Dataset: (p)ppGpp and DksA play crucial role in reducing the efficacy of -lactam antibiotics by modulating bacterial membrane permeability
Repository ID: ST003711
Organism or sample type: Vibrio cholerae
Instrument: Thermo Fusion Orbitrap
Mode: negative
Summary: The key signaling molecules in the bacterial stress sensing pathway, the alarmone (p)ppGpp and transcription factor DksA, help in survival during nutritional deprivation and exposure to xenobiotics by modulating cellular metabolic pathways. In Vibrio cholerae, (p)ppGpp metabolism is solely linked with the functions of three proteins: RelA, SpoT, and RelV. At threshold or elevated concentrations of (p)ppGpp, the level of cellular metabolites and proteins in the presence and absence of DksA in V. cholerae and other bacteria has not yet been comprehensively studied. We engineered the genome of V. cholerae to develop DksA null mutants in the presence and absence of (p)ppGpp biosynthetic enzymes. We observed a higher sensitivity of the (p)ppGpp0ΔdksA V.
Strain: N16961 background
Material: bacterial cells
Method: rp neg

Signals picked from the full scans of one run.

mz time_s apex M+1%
420.8413 386 2.9e3 -
145.0505 387 1.6e4 -
181.9766 387 4.7e3 -
249.9051 387 4.3e3 -
325.9013 387 4.1e3 -
548.8741 387 3.4e3 -
131.9799 387 3.4e3 -
123.0198 387 3.1e3 -
304.9093 387 3.0e3 -
218.9634 387 3.0e3 -
275.9188 387 2.9e3 -
212.9981 387 2.6e3 -
76.9878 389 4.9e3 -
403.5559 389 4.2e3 -
417.8997 389 3.9e3 -
528.8434 389 3.7e3 -
135.0311 389 3.1e3 -
667.8587 389 2.8e3 -
125.0242 389 2.6e3 -
159.9818 391 4.3e3 -
146.9875 391 3.9e3 -
387.8765 391 3.2e3 -
90.9928 393 1.7e4 -
361.8724 393 4.2e3 -
172.9413 393 3.6e3 -
138.9067 393 3.3e3 -
428.8714 393 3.1e3 -
146.9614 395 1.9e4 -
358.1985 395 1.1e4 -
439.0860 395 4.1e3 -
456.8786 395 3.2e3 -
687.7244 396 1.3e4 -
90.9953 396 1.3e4 -
136.8630 396 9.1e3 -
606.6550 396 5.0e3 -
198.9226 396 4.2e3 -
381.8682 396 3.7e3 -
666.8417 396 3.2e3 -
398.8868 396 2.8e3 -
141.0188 396 2.8e3 -
